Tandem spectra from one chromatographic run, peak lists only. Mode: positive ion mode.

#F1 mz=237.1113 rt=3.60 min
# ProductMz,RelativeIntensity
237.110,1.000
227.101,0.123
223.115,0.152
215.087,0.123
205.084,0.101
202.060,0.092
201.128,0.142
197.170,0.096
196.106,0.090
193.995,0.103
191.172,0.099
183.208,0.062
178.128,0.092
163.111,0.084
160.827,0.066
157.080,0.080
156.084,0.053
111.081,0.150
111.041,0.121
109.064,0.096
100.991,0.070
96.997,0.084

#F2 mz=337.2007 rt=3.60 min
# ProductMz,RelativeIntensity
335.181,1.000
321.168,0.772
318.710,0.693
315.103,0.614
314.189,0.574
309.129,0.723
295.141,0.534
284.177,0.534
277.182,0.525
277.132,0.574
225.074,0.663
189.081,0.554
179.086,0.534
177.056,0.574
175.147,0.545
171.104,0.634
164.078,0.534
139.108,0.545
137.106,0.534
111.079,0.584
109.103,0.634
94.065,0.624

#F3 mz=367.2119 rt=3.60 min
# ProductMz,RelativeIntensity
367.210,1.000
365.194,0.788
365.167,0.292
352.183,0.212
351.194,0.365
317.187,0.215
313.096,0.223
301.054,0.245
296.188,0.215
285.867,0.237
257.042,0.241
225.110,0.277
219.105,0.212
215.125,0.288
209.122,0.230
199.120,0.292
175.133,0.215
175.074,0.223
165.082,0.230
137.060,0.234
117.092,0.208
97.069,0.241

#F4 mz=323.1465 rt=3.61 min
# ProductMz,RelativeIntensity
323.142,1.000
321.187,0.300
317.099,0.390
306.204,0.321
305.170,0.283
290.082,0.300
281.095,0.348
253.040,0.326
241.084,0.294
227.134,0.348
225.102,0.294
222.081,0.321
220.102,0.353
208.108,0.305
160.080,0.342
143.068,0.353
138.145,0.289
123.063,0.417
107.092,0.348
107.072,0.438
95.052,0.374
93.071,0.305

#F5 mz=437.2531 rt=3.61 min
# ProductMz,RelativeIntensity
437.252,1.000
435.236,0.601
417.203,0.168
403.189,0.200
391.273,0.123
377.191,0.146
342.202,0.113
281.169,0.105
271.089,0.111
262.114,0.111
245.132,0.117
244.104,0.130
208.082,0.107
185.131,0.107
183.062,0.111
181.051,0.125
173.096,0.123
166.088,0.138
151.074,0.148
139.047,0.111
129.105,0.107
107.084,0.130

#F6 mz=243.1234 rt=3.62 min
# ProductMz,RelativeIntensity
226.120,0.533
225.114,0.873
208.059,0.321
204.105,0.364
204.065,0.388
201.060,0.364
199.089,0.321
191.147,0.467
184.098,0.376
179.107,1.000
151.110,0.370
148.115,0.376
139.078,0.491
133.103,0.794
127.035,0.430
119.083,0.370
111.077,0.339
109.026,0.406
99.046,0.315
99.006,0.327
95.087,0.345
91.056,0.333

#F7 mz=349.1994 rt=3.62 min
# ProductMz,RelativeIntensity
349.198,1.000
347.187,0.182
319.147,0.125
311.183,0.127
310.148,0.127
303.140,0.132
302.039,0.127
291.208,0.144
279.067,0.141
274.099,0.149
273.187,0.146
261.107,0.182
242.103,0.134
225.075,0.156
196.085,0.165
183.030,0.125
171.117,0.139
169.064,0.130
139.047,0.137
135.116,0.123
135.077,0.146
132.983,0.132

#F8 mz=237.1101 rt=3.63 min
# ProductMz,RelativeIntensity
237.109,1.000
228.062,0.132
221.112,0.276
219.134,0.253
213.991,0.057
213.058,0.362
200.130,0.218
195.136,0.356
195.099,0.471
192.172,0.236
192.100,0.281
191.067,0.281
185.082,0.195
182.065,0.138
179.107,0.161
177.096,0.115
163.098,0.316
163.075,0.506
162.002,0.293
160.996,0.167
139.073,0.281
109.103,0.230

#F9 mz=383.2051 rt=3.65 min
# ProductMz,RelativeIntensity
383.205,1.000
381.226,0.562
381.187,0.391
367.274,0.438
367.210,0.259
367.166,0.195
366.202,0.202
365.215,0.306
329.169,0.202
315.078,0.209
283.161,0.192
217.106,0.209
183.065,0.219
175.128,0.205
156.057,0.239
155.112,0.222
135.116,0.219
133.100,0.246
125.069,0.205
123.040,0.599
121.108,0.215
99.080,0.209

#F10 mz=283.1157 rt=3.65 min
# ProductMz,RelativeIntensity
283.114,0.246
281.150,0.115
267.201,0.105
265.149,0.202
247.170,0.190
247.091,0.113
237.096,0.099
209.079,0.115
196.071,0.101
185.096,0.106
183.100,0.096
171.114,0.113
163.076,0.101
159.037,0.127
157.118,0.099
137.069,0.099
134.063,0.106
133.061,0.099
108.053,0.126
107.049,1.000
101.061,0.106
95.086,0.098

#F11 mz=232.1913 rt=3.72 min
# ProductMz,RelativeIntensity
232.191,1.000
213.107,0.176
209.077,0.212
208.938,0.234
204.079,0.223
203.063,0.166
194.092,0.259
190.122,0.183
190.087,0.097
185.006,0.169
178.067,0.198
173.117,0.140
172.061,0.169
171.141,0.349
168.927,0.212
147.114,0.166
143.108,0.173
141.089,0.147
106.112,0.237
106.087,0.820
88.072,0.234

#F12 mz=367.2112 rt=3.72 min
# ProductMz,RelativeIntensity
367.212,0.751
365.192,1.000
365.136,0.525
354.165,0.401
351.221,0.396
347.177,0.350
316.203,0.345
307.208,0.339
289.215,0.333
257.070,0.350
254.108,0.333
253.138,0.367
233.066,0.429
191.026,0.333
189.087,0.350
166.995,0.367
159.117,0.350
150.072,0.367
143.115,0.407
143.030,0.339
141.096,0.412
118.059,0.378

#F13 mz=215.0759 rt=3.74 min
# ProductMz,RelativeIntensity
215.077,1.000
203.068,0.090
203.014,0.125
202.096,0.175
197.176,0.130
188.055,0.308
185.013,0.223
169.116,0.130
169.084,0.117
169.061,0.137
160.055,0.157
159.085,0.122
155.104,0.100
142.039,0.100
126.968,0.140
124.014,0.125
123.087,0.120
120.998,0.127
115.971,0.130
115.025,0.155
114.970,0.093
89.076,0.162

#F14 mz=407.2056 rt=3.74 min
# ProductMz,RelativeIntensity
407.203,1.000
405.246,0.167
405.231,0.139
405.220,0.130
405.177,0.140
385.672,0.113
373.191,0.162
351.208,0.124
347.099,0.117
293.137,0.156
271.161,0.113
265.143,0.221
251.125,0.164
245.140,0.173
237.063,0.124
224.076,0.137
222.111,0.113
199.092,0.112
173.080,0.788
145.045,0.128
101.059,0.126
99.048,0.131

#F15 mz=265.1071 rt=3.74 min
# ProductMz,RelativeIntensity
246.151,0.557
235.096,0.921
235.069,0.568
227.077,0.716
221.109,0.568
220.882,0.625
217.088,0.614
213.113,0.659
213.072,0.682
206.091,0.580
205.135,0.659
205.087,1.000
191.109,0.682
188.042,0.943
187.077,0.603
173.060,0.750
166.042,0.614
146.100,0.580
141.089,0.682
139.007,0.591
105.956,0.659
95.050,0.659

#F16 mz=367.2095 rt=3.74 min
# ProductMz,RelativeIntensity
365.198,1.000
365.144,0.451
356.126,0.249
333.098,0.262
325.097,0.257
313.180,0.249
311.085,0.245
309.164,0.253
305.111,0.309
231.137,0.253
224.103,0.253
223.100,0.309
219.140,0.270
201.150,0.253
195.119,0.245
193.020,0.253
185.012,0.287
161.054,0.249
111.081,0.249
109.065,0.360
99.048,0.257
95.049,0.266

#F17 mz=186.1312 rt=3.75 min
# ProductMz,RelativeIntensity
186.134,0.470
183.078,0.530
182.124,0.336
180.976,0.410
176.075,0.343
174.103,0.343
174.019,0.328
173.059,0.537
169.082,0.425
167.105,0.522
164.119,0.455
163.965,0.806
163.182,0.366
163.113,1.000
145.104,0.463
135.992,0.410
127.977,0.306
127.098,0.537
125.987,0.433
117.979,0.537
89.048,0.440
75.022,0.433

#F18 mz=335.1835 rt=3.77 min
# ProductMz,RelativeIntensity
335.184,1.000
333.233,0.116
333.167,0.106
333.124,0.120
317.141,0.130
317.102,0.106
292.167,0.102
273.181,0.108
268.106,0.118
258.086,0.098
253.173,0.102
214.149,0.110
210.044,0.102
203.100,0.093
187.974,0.110
175.110,0.093
173.117,0.108
167.062,0.118
165.092,0.093
149.098,0.100
123.050,0.100
95.062,0.094

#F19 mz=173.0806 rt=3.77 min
# ProductMz,RelativeIntensity
173.082,1.000
162.066,0.031
162.045,0.063
155.070,0.251
153.855,0.114
150.012,0.196
146.080,0.177
142.041,0.212
139.992,0.177
135.163,0.137
133.056,0.216
132.006,0.173
128.981,0.129
126.102,0.251
124.041,0.286
104.011,0.184

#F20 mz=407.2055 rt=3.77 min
# ProductMz,RelativeIntensity
407.206,1.000
405.230,0.295
405.183,0.282
389.194,0.305
373.236,0.256
352.101,0.216
326.163,0.213
317.212,0.207
251.124,0.308
248.116,0.216
238.091,0.213
227.132,0.318
183.106,0.233
173.083,0.518
167.070,0.239
166.086,0.207
165.100,0.207
158.994,0.223
155.104,0.233
155.073,0.207
153.053,0.282
99.082,0.216

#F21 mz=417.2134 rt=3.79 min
# ProductMz,RelativeIntensity
417.211,0.749
385.113,0.124
373.200,0.121
357.100,0.119
346.157,0.211
345.155,1.000
288.172,0.166
281.283,0.134
265.104,0.172
246.154,0.172
245.137,0.163
235.096,0.121
205.090,0.268
199.095,0.129
183.076,0.127
176.054,0.122
174.080,0.161
173.082,0.576
156.073,0.156
155.070,0.537
145.067,0.138
101.057,0.121

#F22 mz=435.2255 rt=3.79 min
# ProductMz,RelativeIntensity
433.252,0.164
433.221,0.274
419.238,0.088
417.215,0.312
375.174,0.127
346.163,0.134
345.151,0.448
246.129,0.119
245.139,0.249
217.107,1.000
213.110,0.083
209.079,0.129
177.067,0.085
177.049,0.083
173.080,0.658
162.073,0.080
156.078,0.127
155.070,0.385
139.080,0.084
111.044,0.151
110.099,0.084
78.048,0.081

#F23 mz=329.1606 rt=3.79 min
# ProductMz,RelativeIntensity
312.144,0.188
308.144,0.188
289.124,0.181
286.194,0.330
282.174,0.285
276.209,0.220
237.045,0.194
203.023,0.181
202.132,0.233
201.112,1.000
199.140,0.191
174.051,0.210
171.103,0.184
168.061,0.207
157.100,0.188
155.109,0.178
136.083,0.204
129.056,0.838
125.062,0.194
121.104,0.214
109.099,0.197
101.060,0.220

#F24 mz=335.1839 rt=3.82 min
# ProductMz,RelativeIntensity
335.183,1.000
317.113,0.085
315.114,0.093
290.069,0.091
270.098,0.088
268.129,0.086
265.110,0.077
259.171,0.073
243.176,0.075
231.029,0.073
217.068,0.077
201.170,0.083
198.063,0.086
197.126,0.075
190.046,0.078
189.087,0.102
186.134,0.088
185.156,0.089
174.069,0.077
161.026,0.085
151.115,0.129
99.048,0.081

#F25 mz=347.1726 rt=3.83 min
# ProductMz,RelativeIntensity
330.165,0.360
329.159,0.356
309.229,0.188
294.222,0.185
285.951,0.241
267.077,0.208
258.099,0.211
248.123,0.191
246.223,0.211
229.145,0.241
219.120,0.350
209.120,0.185
202.117,0.201
201.112,1.000
198.116,0.218
194.169,0.185
183.100,0.363
175.118,0.198
169.015,0.188
135.038,0.191
129.055,0.650
127.080,0.211

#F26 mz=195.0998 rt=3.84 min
# ProductMz,RelativeIntensity
195.099,1.000
191.112,0.144
184.072,0.160
182.017,0.103
173.065,0.131
163.015,0.114
154.896,0.063
137.134,0.101
121.060,0.090

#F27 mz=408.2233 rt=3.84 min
# ProductMz,RelativeIntensity
406.210,0.216
400.707,0.249
395.149,0.260
375.084,0.220
374.187,0.428
373.186,1.000
250.196,0.231
237.088,0.245
225.129,0.264
224.088,0.227
223.138,0.234
193.100,0.253
193.012,0.242
174.085,0.388
173.133,0.319
173.082,0.517
170.059,0.234
166.987,0.242
129.056,0.348
123.076,0.238
114.089,0.242
101.065,0.264

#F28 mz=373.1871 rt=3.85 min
# ProductMz,RelativeIntensity
373.186,1.000
371.179,0.247
297.117,0.266
272.947,0.210
252.086,0.284
246.170,0.244
219.065,0.391
199.112,0.225
183.099,0.247
173.080,0.746
156.071,0.229
155.070,0.458
153.095,0.225
151.075,0.210
147.073,0.269
143.051,0.328
139.052,0.214
125.000,0.225
111.044,0.365
101.071,0.288
91.071,0.251
85.038,0.244

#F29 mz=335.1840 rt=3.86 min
# ProductMz,RelativeIntensity
335.182,1.000
333.215,0.165
333.173,0.269
319.182,0.177
303.098,0.208
299.210,0.150
269.029,0.180
262.182,0.162
257.150,0.150
253.138,0.165
236.132,0.159
233.096,0.177
191.145,0.162
190.084,0.159
179.070,0.180
165.079,0.180
165.061,0.156
162.050,0.187
137.056,0.174
119.086,0.147
113.072,0.153
97.065,0.159

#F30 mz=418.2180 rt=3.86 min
# ProductMz,RelativeIntensity
418.216,0.779
416.197,0.150
414.747,0.135
401.176,0.127
373.184,0.125
345.150,0.304
302.150,0.112
263.114,0.185
237.112,0.120
235.099,0.119
218.101,0.132
217.107,0.601
205.080,0.127
191.070,0.140
183.104,0.167
174.084,0.201
173.082,0.779
156.075,0.256
155.068,1.000
144.074,0.112
129.055,0.195
111.044,0.541

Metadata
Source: Homo sapiens
Acquired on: maXis
Method: maXis Impact, ESI positive
Time: 4 months after first collection (Time2)
Material: phone surface swab
Extract: ethanol-water (1:1)
Dataset: Trace detection 10 volunteers 4 months later Time2
